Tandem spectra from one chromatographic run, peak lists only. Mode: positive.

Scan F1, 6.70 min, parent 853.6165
STRONG [20-100%] | 851.559, 184.071, 835.544, 211.095, 850.524, 169.103, 427.203, 363.195, 808.003, 407.338, 307.177, 465.245, 386.204, 242.112

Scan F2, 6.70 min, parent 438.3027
STRONG [20-100%] | 435.314, 436.311, 403.331, 199.146, 435.270, 119.087, 207.827, 283.134, 406.777, 135.078, 153.050, 179.113, 281.150, 192.185

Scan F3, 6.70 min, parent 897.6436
STRONG [20-100%] | 893.591, 895.552, 894.602, 121.098, 894.648, 427.199, 639.471, 227.121, 707.477, 877.487, 303.163, 500.679, 174.831, 290.147

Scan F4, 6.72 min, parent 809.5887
STRONG [20-100%] | 184.071, 806.542
WEAK [0-20%] | 105.065, 497.355, 807.541, 124.073, 349.195, 171.105, 791.441, 173.135, 200.159, 265.156, 329.209, 639.465

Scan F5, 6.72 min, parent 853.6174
STRONG [20-100%] | 851.570, 807.991, 849.514, 850.545, 121.102, 835.563, 405.218, 523.330, 627.473, 147.115, 520.680, 345.062, 377.156, 161.140

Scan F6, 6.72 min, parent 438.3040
STRONG [20-100%] | 435.303, 121.109, 227.106, 230.174, 83.038, 95.087, 161.133, 435.188, 157.079, 187.119, 273.257, 417.324, 128.078, 136.855

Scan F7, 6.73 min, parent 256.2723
STRONG [20-100%] | 186.181, 60.042, 116.106, 200.198, 184.190, 214.214, 102.085, 170.106, 226.172, 105.136, 228.839, 211.111, 215.213, 153.131

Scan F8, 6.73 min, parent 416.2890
STRONG [20-100%] | 203.179, 383.323, 414.327, 101.067, 249.177, 133.109, 287.211, 413.316, 349.271, 330.195, 252.175, 367.307, 179.185, 380.312

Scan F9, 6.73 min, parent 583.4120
STRONG [20-100%] | 581.368, 581.375, 580.393, 580.432
WEAK [0-20%] | 211.099, 293.207, 187.109, 161.061, 581.897, 567.353, 353.270, 439.295, 283.251, 511.203

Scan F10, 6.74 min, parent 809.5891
STRONG [20-100%] | 184.072, 124.998, 807.470, 163.078, 409.307, 469.382, 807.528, 136.093, 806.503, 389.258, 163.011, 535.352, 235.218, 447.246

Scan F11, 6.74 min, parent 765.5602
STRONG [20-100%] | 763.488, 762.468, 761.486, 393.243, 54.928, 437.700, 269.068, 461.228, 108.960, 529.690, 585.404, 509.231, 176.116, 207.148

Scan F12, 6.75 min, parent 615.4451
STRONG [20-100%] | 613.382, 319.148, 454.331, 317.182, 501.327, 227.148, 191.150, 262.107, 303.151, 363.236, 119.085, 189.078, 122.107, 171.117

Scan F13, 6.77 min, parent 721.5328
STRONG [20-100%] | 719.458, 718.474, 227.134, 718.435, 395.232, 718.934, 465.335, 419.238, 121.102, 421.250, 333.201
WEAK [0-20%] | 335.174, 611.153, 703.446

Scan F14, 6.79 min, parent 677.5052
STRONG [20-100%] | 675.446, 674.445, 643.914, 431.280, 425.224, 184.077, 113.058, 321.248, 613.412, 335.217, 447.292
WEAK [0-20%] | 565.455, 409.215, 405.232

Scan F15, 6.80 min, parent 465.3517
STRONG [20-100%] | 183.114, 463.254, 70.881, 353.259, 159.115, 185.003, 265.159, 137.136, 238.091, 321.255, 263.203, 242.127, 134.149, 164.862

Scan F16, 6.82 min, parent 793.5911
STRONG [20-100%] | 465.330, 790.491, 471.235, 791.512, 466.326, 184.075, 463.298, 337.168, 221.126, 199.144, 581.366, 459.329, 521.353, 109.104

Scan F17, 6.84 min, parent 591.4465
STRONG [20-100%] | 589.429, 411.362, 412.365
WEAK [0-20%] | 317.172, 393.351, 413.367, 145.101, 429.370, 157.099, 159.120, 107.048, 163.148, 93.070, 225.159

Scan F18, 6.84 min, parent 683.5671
STRONG [20-100%] | 353.266, 681.443, 135.080, 321.244, 375.212, 280.170, 354.266, 339.194, 387.217, 680.472, 384.206, 615.126, 325.269, 680.405

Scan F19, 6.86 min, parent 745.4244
STRONG [20-100%] | 384.194, 385.197
WEAK [0-20%] | 272.069, 743.478, 386.199, 743.488, 401.224, 387.281, 273.072, 193.115, 345.191, 403.211, 274.074, 387.192

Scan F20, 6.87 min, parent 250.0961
STRONG [20-100%] | 204.080, 203.073, 176.062, 177.069, 178.076, 232.075, 205.083, 151.054
WEAK [0-20%] | 152.059, 206.095, 233.083, 153.068, 175.056, 165.070

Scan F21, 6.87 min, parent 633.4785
STRONG [20-100%] | 631.412, 317.171, 333.167, 384.189, 123.082, 630.414, 233.210, 267.153, 319.191
WEAK [0-20%] | 109.122, 623.892, 181.086, 295.158, 451.284

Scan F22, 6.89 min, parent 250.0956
STRONG [20-100%] | 204.079, 176.062, 203.074, 177.071, 205.084
WEAK [0-20%] | 232.074, 150.046, 151.052, 113.080, 153.071, 126.982, 78.043, 129.052, 160.857

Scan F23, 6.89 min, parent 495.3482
STRONG [20-100%] | 413.326, 493.321, 493.342, 329.216, 414.326, 173.095, 125.096, 313.275, 171.151, 95.087, 149.134, 492.330, 127.036, 210.164

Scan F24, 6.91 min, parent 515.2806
STRONG [20-100%] | 142.939, 435.308, 513.360, 513.331, 111.082, 395.304, 119.085, 396.301, 411.305, 397.274, 513.398, 431.280, 512.389, 140.086

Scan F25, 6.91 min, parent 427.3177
STRONG [20-100%] | 425.287
WEAK [0-20%] | 133.109, 424.255, 143.089, 198.144, 353.405, 423.849, 129.068, 226.092, 172.124, 123.076, 353.173, 301.370, 184.098

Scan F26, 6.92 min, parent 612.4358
STRONG [20-100%] | 610.404, 609.415, 609.383, 203.057, 317.205, 593.407, 349.264, 319.171, 287.204, 595.433, 139.077, 439.349, 545.390, 269.225

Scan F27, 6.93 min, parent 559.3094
STRONG [20-100%] | 439.338, 142.939, 261.147, 557.378, 479.335, 440.341, 435.307, 391.267, 195.057, 455.332
WEAK [0-20%] | 281.163, 347.255, 265.107, 177.049

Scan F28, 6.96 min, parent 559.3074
STRONG [20-100%] | 439.343, 556.390, 557.326, 373.265, 479.361, 173.128, 557.366, 403.299, 147.082, 314.198, 127.005, 303.230, 538.407, 173.089

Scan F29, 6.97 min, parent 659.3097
STRONG [20-100%] | 657.467, 317.171, 189.164, 333.166, 657.446, 361.148, 391.196, 347.217, 123.115, 656.431, 361.196, 403.243, 367.307, 265.139

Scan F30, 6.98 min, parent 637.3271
STRONG [20-100%] | 337.023, 581.242, 525.180, 393.087, 635.438, 582.242, 634.433, 105.072, 325.280, 147.117
WEAK [0-20%] | 227.046, 109.099, 295.144, 124.088

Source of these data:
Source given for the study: LapTop
Instrument: maXis
Study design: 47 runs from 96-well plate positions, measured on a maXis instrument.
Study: LapTop v2
